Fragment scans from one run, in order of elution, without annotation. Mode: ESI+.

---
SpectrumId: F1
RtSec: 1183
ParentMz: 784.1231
mz: [123.1183, 141.1326, 147.0440, 183.0613, 184.0795, 202.0826, 205.0529, 223.0955, 227.0860, 227.1270, 229.0999, 233.1324, 286.1581, 292.1905, 339.3452, 412.2098, 482.4008, 784.1226]
h: [51, 69, 75, 53, 80, 62, 60, 56, 86, 60, 61, 60, 65, 54, 54, 54, 56, 999]

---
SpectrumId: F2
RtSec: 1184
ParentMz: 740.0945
mz: [125.0555, 137.0586, 145.0190, 156.0735, 165.0579, 185.0792, 197.0746, 242.1365, 289.1609, 313.1241, 321.1299, 395.2205, 422.1817, 573.1599, 681.2596, 736.1054, 737.4977, 740.0952]
h: [58, 74, 63, 68, 63, 145, 66, 245, 58, 82, 67, 62, 60, 62, 83, 75, 58, 999]

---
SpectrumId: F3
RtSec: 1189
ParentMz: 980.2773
mz: [149.0425, 167.0552, 225.0433, 239.0945, 240.0957, 285.0092, 299.0627, 300.0659, 301.0603, 355.0673, 356.0715, 359.0314, 360.0280, 415.0372, 429.0877, 430.0893, 503.1079, 504.0984]
h: [205, 519, 423, 944, 268, 196, 971, 289, 219, 999, 381, 438, 274, 244, 825, 288, 472, 198]

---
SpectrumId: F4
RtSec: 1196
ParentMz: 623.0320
mz: [269.9316, 289.9431, 290.9301, 292.9241, 329.9607, 331.9542, 393.9695, 413.9742, 415.9672, 455.9867, 457.9857, 475.9944, 477.9897, 540.0070, 541.0165, 558.0156, 559.0131, 623.0314]
h: [53, 50, 52, 71, 51, 49, 208, 91, 81, 126, 59, 163, 266, 746, 118, 275, 53, 999]

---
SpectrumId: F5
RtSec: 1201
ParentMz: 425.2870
mz: [103.1296, 108.0918, 177.0853, 181.0837, 208.1240, 237.1109, 249.9798, 290.9655, 295.1140, 298.1733, 334.1719, 367.1694, 378.2357, 382.2274, 409.2801, 423.2430, 423.3075, 425.2878]
h: [44, 62, 45, 84, 42, 62, 44, 47, 53, 113, 51, 52, 45, 73, 104, 53, 45, 999]

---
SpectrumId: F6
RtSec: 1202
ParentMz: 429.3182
mz: [97.1000, 103.1251, 157.1041, 165.0005, 167.1048, 172.1176, 195.1124, 210.1435, 213.1122, 232.0981, 234.0172, 298.1655, 311.2938, 313.1290, 382.2954, 383.2362, 427.3081, 429.3172]
h: [31, 33, 42, 34, 56, 30, 33, 34, 40, 34, 33, 96, 45, 32, 30, 36, 138, 999]

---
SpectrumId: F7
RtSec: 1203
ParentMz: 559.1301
mz: [131.0044, 150.1006, 216.9230, 218.9177, 226.9517, 237.1108, 251.0287, 253.1331, 311.1443, 325.0744, 358.0643, 393.2707, 418.9832, 443.2319, 476.2698, 501.4039, 557.5007, 559.1223]
h: [204, 229, 757, 270, 999, 362, 282, 414, 405, 215, 192, 192, 277, 206, 239, 189, 409, 625]

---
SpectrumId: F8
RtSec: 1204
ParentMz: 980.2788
mz: [225.0443, 239.0960, 281.0506, 299.0623, 300.0618, 355.0713, 356.0704, 357.0729, 359.0276, 360.0299, 361.0349, 373.0803, 415.0369, 416.0427, 429.0878, 430.0901, 431.0853, 503.1121]
h: [254, 819, 232, 999, 279, 673, 165, 199, 505, 173, 147, 174, 274, 178, 600, 274, 157, 475]

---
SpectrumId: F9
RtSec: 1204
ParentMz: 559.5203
mz: [158.9635, 163.0653, 175.0323, 177.0921, 181.0856, 185.8947, 216.9243, 218.9264, 226.9594, 243.0199, 251.0294, 299.9902, 313.1774, 347.2681, 423.2802, 426.2270, 492.3258, 559.5175]
h: [57, 48, 36, 40, 43, 38, 54, 76, 82, 41, 55, 34, 52, 35, 39, 35, 44, 999]

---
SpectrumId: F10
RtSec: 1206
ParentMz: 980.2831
mz: [149.0433, 167.0567, 225.0430, 239.0964, 281.0528, 299.0620, 300.0642, 301.0561, 355.0717, 356.0688, 359.0290, 369.1247, 415.0385, 429.0922, 430.0930, 503.1095, 504.1060, 505.1042]
h: [178, 298, 321, 502, 167, 999, 213, 112, 552, 131, 390, 119, 170, 481, 228, 239, 142, 119]

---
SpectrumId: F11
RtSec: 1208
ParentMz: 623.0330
mz: [125.9921, 158.9634, 216.9196, 226.9510, 329.9542, 331.9517, 393.9622, 413.9760, 415.9778, 455.9866, 457.9889, 475.9932, 477.9848, 496.0011, 540.0084, 541.0038, 558.0128, 623.0322]
h: [135, 263, 125, 343, 93, 161, 97, 141, 116, 314, 110, 224, 302, 98, 999, 161, 228, 949]

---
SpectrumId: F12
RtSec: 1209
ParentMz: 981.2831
mz: [167.0557, 225.0455, 226.9532, 239.0942, 240.0945, 281.0479, 299.0614, 300.0654, 301.0546, 355.0718, 356.0686, 357.0656, 359.0269, 360.0288, 415.0336, 429.0892, 430.0867, 503.1069]
h: [404, 353, 329, 551, 443, 224, 999, 269, 223, 726, 418, 293, 601, 260, 277, 411, 243, 328]

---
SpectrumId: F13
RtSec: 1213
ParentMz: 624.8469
mz: [158.9652, 216.9235, 218.9182, 226.9521, 269.9325, 351.9612, 352.8973, 354.8974, 393.9689, 413.9827, 420.8958, 475.9908, 477.9919, 540.0063, 558.0159, 622.0280, 623.0358]
h: [41, 151, 42, 248, 24, 46, 21, 29, 30, 34, 24, 31, 63, 171, 42, 999, 158]

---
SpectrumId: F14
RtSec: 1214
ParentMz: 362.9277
mz: [149.0658, 156.9802, 158.9644, 159.9725, 180.1178, 190.1342, 208.1363, 209.0743, 226.9508, 229.0168, 297.1330, 305.2059, 360.0833, 360.2203, 361.1475, 361.2216, 361.2746, 361.3047]
h: [76, 60, 999, 102, 62, 65, 76, 67, 316, 76, 85, 63, 63, 76, 61, 94, 115, 81]

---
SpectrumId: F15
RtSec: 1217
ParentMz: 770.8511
mz: [158.9644, 226.9511, 227.9518, 294.9374, 362.9265, 430.9146, 566.8926]
h: [186, 999, 37, 68, 208, 132, 20]

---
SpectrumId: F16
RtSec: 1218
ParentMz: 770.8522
mz: [158.9657, 216.9241, 226.9518, 227.9587, 294.9369, 362.9263, 430.9116]
h: [140, 30, 999, 31, 74, 158, 79]

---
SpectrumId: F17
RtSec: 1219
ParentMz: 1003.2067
mz: [158.9644, 200.9572, 216.9244, 226.9517, 268.9572, 336.9182, 344.8679, 362.9240, 368.8778, 394.8816, 402.8247, 420.8896, 430.9189, 488.8691, 526.7803, 692.8229, 1001.2042, 1003.2067]
h: [132, 47, 71, 346, 33, 36, 40, 109, 31, 45, 34, 102, 70, 36, 45, 39, 629, 999]

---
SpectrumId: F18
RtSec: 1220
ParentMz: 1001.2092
mz: [158.9648, 181.0828, 216.9243, 218.9238, 226.9532, 228.0779, 242.9226, 342.8682, 362.9252, 422.8759, 430.9104, 488.8656, 522.9543, 534.0574, 589.5533, 624.8323, 702.8774, 1001.2090]
h: [60, 53, 101, 74, 516, 55, 70, 52, 125, 57, 85, 93, 65, 60, 65, 68, 61, 999]

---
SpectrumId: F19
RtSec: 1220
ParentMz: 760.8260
mz: [158.9644, 216.9234, 218.9222, 226.9513, 227.9556, 282.9763, 284.9104, 294.9427, 352.8975, 354.8942, 362.9214, 420.8813, 422.8816, 430.9129, 488.8670, 556.8710, 756.9946, 757.5950]
h: [176, 331, 60, 999, 42, 64, 38, 64, 192, 99, 84, 114, 62, 96, 40, 37, 37, 35]

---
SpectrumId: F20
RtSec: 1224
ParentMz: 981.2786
mz: [140.0690, 167.0549, 225.0434, 226.9467, 239.0945, 240.0942, 299.0624, 300.0618, 355.0720, 356.0661, 359.0291, 369.1244, 415.0342, 429.0884, 430.0868, 431.0879, 503.1091, 504.1105]
h: [369, 307, 335, 207, 639, 285, 753, 381, 999, 342, 500, 191, 368, 570, 205, 202, 363, 202]

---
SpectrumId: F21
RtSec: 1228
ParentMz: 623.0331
mz: [289.9388, 290.9221, 291.9346, 329.9555, 331.9507, 349.9617, 391.9713, 393.9707, 413.9789, 415.9739, 455.9851, 457.9851, 475.9908, 477.9894, 540.0049, 541.0051, 558.0159, 623.0314]
h: [73, 65, 55, 84, 134, 72, 52, 129, 89, 114, 154, 59, 243, 284, 894, 103, 300, 999]

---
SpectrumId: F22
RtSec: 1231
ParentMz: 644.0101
mz: [133.9716, 156.9433, 193.0465, 212.1222, 214.9189, 224.8920, 247.0725, 250.9409, 250.9792, 310.9429, 331.2122, 352.1331, 452.2821, 485.7147, 587.8321, 596.3517, 604.3691, 644.0103]
h: [71, 70, 76, 71, 116, 80, 70, 204, 140, 83, 96, 85, 70, 81, 102, 74, 86, 999]

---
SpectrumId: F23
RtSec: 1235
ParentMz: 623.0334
mz: [274.9309, 287.9460, 289.9442, 291.9412, 331.9523, 349.9640, 351.9586, 393.9686, 395.9713, 413.9798, 415.9698, 455.9877, 475.9929, 477.9893, 540.0057, 541.0059, 558.0182, 623.0317]
h: [50, 44, 96, 64, 137, 42, 78, 185, 43, 109, 154, 226, 242, 340, 878, 104, 320, 999]

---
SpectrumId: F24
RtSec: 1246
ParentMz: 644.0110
mz: [140.0656, 245.9280, 247.9240, 289.9915, 327.9674, 350.4203, 393.9627, 452.8378, 453.8192, 515.7397, 522.7361, 528.8051, 535.3968, 541.8090, 557.9943, 602.0258, 627.7009, 644.0106]
h: [64, 51, 55, 63, 53, 69, 58, 54, 49, 59, 58, 50, 83, 50, 50, 122, 49, 999]

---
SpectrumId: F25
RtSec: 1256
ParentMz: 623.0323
mz: [125.9917, 269.9373, 289.9441, 331.9541, 351.9593, 391.9747, 393.9704, 413.9772, 415.9714, 455.9867, 457.9836, 475.9915, 477.9890, 478.9888, 540.0064, 541.0113, 558.0159, 623.0323]
h: [50, 52, 67, 122, 76, 49, 242, 164, 139, 217, 61, 265, 375, 50, 999, 142, 349, 993]

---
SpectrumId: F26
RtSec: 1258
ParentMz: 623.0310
mz: [269.9374, 289.9435, 331.9550, 351.9596, 353.9546, 393.9696, 395.9688, 413.9767, 415.9726, 455.9866, 457.9823, 475.9949, 477.9894, 478.9912, 540.0063, 541.0120, 558.0168, 623.0314]
h: [63, 69, 127, 109, 55, 235, 54, 179, 152, 188, 81, 238, 399, 61, 971, 125, 363, 999]

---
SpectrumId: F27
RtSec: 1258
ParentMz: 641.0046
mz: [125.9918, 268.9183, 273.9215, 320.8908, 426.8095, 455.1734, 479.5733, 492.3463, 509.8181, 536.8953, 539.7261, 545.9390, 552.1962, 574.8832, 582.0153, 598.8131, 602.0243, 603.0262]
h: [352, 366, 511, 417, 417, 338, 342, 389, 319, 436, 324, 394, 333, 347, 535, 319, 802, 999]

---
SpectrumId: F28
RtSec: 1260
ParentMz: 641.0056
mz: [221.1461, 246.9212, 268.9955, 270.0839, 332.1883, 352.8224, 376.8076, 397.8272, 427.8509, 438.9661, 470.8640, 495.7387, 540.0000, 550.9508, 584.9089, 601.6144, 602.0165, 617.9685]
h: [469, 418, 398, 387, 474, 433, 382, 377, 627, 428, 403, 454, 459, 443, 464, 545, 999, 392]

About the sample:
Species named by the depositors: Colostethus panamansis
Mass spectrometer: maXis
Medium: R2A broth
Setting: ventral skin
Extract: ethyl acetate
Data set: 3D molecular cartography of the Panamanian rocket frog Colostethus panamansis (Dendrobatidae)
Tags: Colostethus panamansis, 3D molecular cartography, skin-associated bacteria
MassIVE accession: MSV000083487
